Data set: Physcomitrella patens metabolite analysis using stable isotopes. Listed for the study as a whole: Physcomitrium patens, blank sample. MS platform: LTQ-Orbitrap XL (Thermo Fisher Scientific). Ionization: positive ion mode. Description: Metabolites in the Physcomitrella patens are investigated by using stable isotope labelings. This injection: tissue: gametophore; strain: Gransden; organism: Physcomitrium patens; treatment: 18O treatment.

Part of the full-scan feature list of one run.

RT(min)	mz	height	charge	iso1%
7.07	699.239	1.6e5	-	-
7.07	518.172	1.6e5	-	-
7.10	383.083	2.0e5	-	-
7.10	344.098	1.1e5	-	-
7.13	700.240	2.6e5	-	-
7.13	330.140	1.8e5	-	-
7.16	344.091	1.6e5	1	14
7.19	160.060	4.4e5	-	-
7.22	576.159	8.3e5	1	20
7.22	580.191	6.9e5	1	23
7.22	433.131	1.3e5	-	-
7.25	250.038	6.4e5	1	9
7.25	297.265	4.3e5	1	15
7.25	260.161	4.0e5	1	12
7.28	173.147	2.7e5	2	16
7.28	325.022	1.2e5	-	-
7.31	241.155	7.0e5	1	13
7.31	212.125	3.2e5	2	24
7.31	301.085	1.5e5	-	-
7.31	149.638	1.4e5	-	-
7.31	213.127	1.3e5	2	20
7.37	170.081	3.2e5	1	9
7.37	158.092	2.3e5	-	-
7.44	150.058	4.8e5	-	-
7.57	626.250	1.6e5	1	25
7.60	137.081	7.1e5	-	-
7.60	156.144	3.7e5	-	-
7.60	314.145	3.3e5	1	12
7.60	306.148	1.7e5	1	12
7.63	230.990	8.4e5	1	6
7.67	267.107	3.1e5	1	12
7.67	193.034	2.9e5	1	8
7.67	311.281	2.2e5	1	19
7.67	552.177	1.3e5	1	20
7.70	305.063	7.1e5	1	10
7.70	105.055	2.7e5	-	-
7.70	402.161	2.0e5	1	16
7.70	476.161	1.7e5	1	18
7.70	550.234	1.5e5	1	22
7.73	175.024	1.4e5	-	-
7.79	574.165	2.5e5	1	22
7.79	533.208	1.3e5	1	22
7.86	476.188	1.3e5	1	22
8.03	499.080	1.2e5	1	14
8.07	137.081	4.4e5	-	-
8.20	152.071	1.4e5	-	-
8.24	312.165	1.9e5	1	15
8.37	118.086	8.4e5	-	-
8.41	293.008	1.3e5	-	-
8.44	322.970	3.5e5	1	9
8.48	101.060	5.2e5	-	-
8.48	137.081	3.2e5	-	-
8.48	382.134	2.1e5	-	-
8.51	229.975	1.4e5	-	-
8.62	384.186	1.3e5	1	17
8.77	130.050	4.3e5	-	-
8.90	130.050	6.9e5	-	-
9.11	124.039	4.2e5	1	8
9.11	101.060	3.2e5	-	-
9.14	274.176	4.4e5	1	13
9.44	130.050	4.3e5	-	-
9.63	277.103	3.9e5	1	10
9.79	330.140	2.4e5	1	12
10.02	137.081	1.9e5	-	-
10.02	118.086	1.9e5	-	-
10.02	141.959	1.2e5	1	4
10.06	182.081	2.1e5	-	-
10.17	145.050	1.4e5	1	11
10.17	325.113	1.2e5	-	-
10.21	160.060	1.2e5	-	-
10.25	124.039	3.8e5	-	-
10.25	366.052	1.7e5	-	-
10.25	146.092	1.6e5	-	-
10.25	244.093	1.2e5	-	-
10.28	152.071	6.7e5	1	7
10.28	150.058	6.0e5	-	-
10.28	139.050	5.8e5	-	-
10.28	501.145	5.6e5	1	18
10.28	136.062	5.5e5	-	-
10.28	149.100	5.4e5	-	-
10.28	141.018	5.2e5	-	-
10.28	377.048	4.8e5	1	12
10.28	344.134	4.6e5	1	17
10.28	490.155	4.3e5	-	-
10.28	207.005	3.6e5	-	-
10.28	297.192	3.3e5	-	-
10.28	224.095	3.2e5	-	-
10.28	715.133	3.2e5	-	-
10.28	566.165	2.9e5	-	-
10.28	250.038	2.8e5	-	-
10.28	664.117	2.5e5	1	22
10.28	203.139	2.5e5	-	-
10.28	351.122	2.3e5	-	-
10.28	189.123	2.3e5	-	-
10.28	357.116	2.2e5	-	-
10.28	384.150	2.1e5	1	15
10.28	220.118	1.9e5	-	-
10.28	233.113	1.8e5	-	-
10.28	182.147	1.7e5	-	-
10.28	263.087	1.5e5	-	-
10.28	236.076	1.4e5	-	-
10.28	188.092	1.4e5	-	-
10.28	217.523	1.3e5	1	20
10.28	342.122	1.3e5	-	-
10.28	332.562	1.3e5	2	28
10.28	219.134	1.3e5	-	-
10.28	414.124	1.2e5	-	-
10.31	520.166	3.2e5	1	19
10.31	518.172	2.1e5	1	13
10.31	379.081	2.0e5	-	-
10.31	406.146	1.8e5	-	-
10.31	131.034	1.6e5	-	-
10.31	175.139	1.3e5	-	-
10.34	360.140	1.5e5	1	19
10.37	346.124	5.2e5	1	14
10.41	256.129	5.8e5	1	12
10.44	193.034	5.5e5	1	6
10.44	175.024	4.5e5	1	6
10.44	230.990	4.1e5	1	5
10.44	374.108	1.7e5	1	15
10.44	438.981	1.4e5	-	-
10.44	287.980	1.2e5	1	10
10.51	278.573	5.3e5	2	19
10.55	420.020	1.5e5	1	12
10.55	163.123	1.2e5	1	9
10.62	172.157	2.4e5	-	-
10.62	165.055	1.3e5	-	-
10.70	183.085	1.7e5	1	5
10.77	314.145	5.1e5	1	12
10.81	478.192	2.0e5	1	21
10.88	135.065	2.0e5	1	6
10.92	172.157	3.2e5	-	-
10.95	101.060	2.6e5	-	-
10.99	137.081	1.5e5	-	-
11.03	130.050	4.2e5	-	-
11.03	118.086	2.0e5	1	6
11.03	391.284	1.4e5	-	-
11.06	172.157	4.2e5	-	-
11.06	221.092	4.0e5	1	11
11.06	138.091	1.3e5	-	-
11.10	170.081	2.3e5	1	13
11.10	132.102	2.1e5	-	-
11.13	223.096	2.2e5	1	12
11.20	259.092	1.3e5	1	14
11.23	590.159	1.3e5	1	23
11.26	132.102	8.0e5	-	-
11.26	492.183	1.2e5	1	23
11.36	292.133	4.2e5	1	11
11.36	260.161	2.2e5	1	10
11.36	300.129	1.2e5	1	11
11.54	140.034	3.0e5	1	7
11.57	274.176	3.8e5	1	12
11.57	343.307	1.5e5	1	24
11.63	162.076	1.4e5	1	7
11.72	613.159	7.5e5	1	20
11.75	308.085	7.3e5	2	19
11.84	560.149	1.5e5	1	23
12.03	304.096	1.2e5	1	14
12.10	172.157	5.9e5	2	19
12.10	229.155	3.8e5	1	12
12.10	180.127	2.3e5	2	22
12.10	557.122	1.2e5	1	24
12.13	385.134	1.4e5	-	-
12.16	139.050	2.5e5	1	8
12.16	195.088	1.5e5	-	-
12.16	247.092	1.3e5	1	10
12.20	266.096	2.6e5	1	10
12.23	276.101	3.0e5	1	10
12.26	168.052	2.0e5	-	-
12.26	245.077	1.5e5	1	16
12.29	294.118	2.0e5	-	-
12.29	187.135	1.4e5	2	16
12.32	314.145	5.7e5	1	11
12.32	396.150	1.8e5	-	-
12.32	175.087	1.7e5	1	9
12.32	279.108	1.4e5	1	13
12.32	517.203	1.3e5	1	24
12.32	135.065	1.3e5	-	-
12.36	105.055	4.1e5	1	15
12.36	367.117	4.0e5	-	-
12.36	328.103	3.1e5	1	15
12.36	306.586	1.7e5	1	15
12.36	497.198	1.1e5	1	19
12.38	487.192	3.7e5	1	21
12.38	622.238	3.3e5	1	23
12.38	563.218	1.3e5	1	22
12.41	267.107	8.0e5	1	11
12.41	305.063	3.4e5	1	11
12.41	312.165	2.6e5	1	14
12.41	587.127	2.2e5	1	19
12.41	285.131	1.8e5	-	-
12.41	371.155	1.7e5	-	-
12.41	571.164	1.6e5	-	-
12.41	429.160	1.5e5	-	-
12.41	537.216	1.3e5	-	-
12.41	258.145	1.2e5	-	-
12.41	327.140	1.2e5	-	-
12.45	664.302	4.5e5	1	30
12.45	515.111	1.8e5	-	-
12.48	133.105	8.2e5	1	5
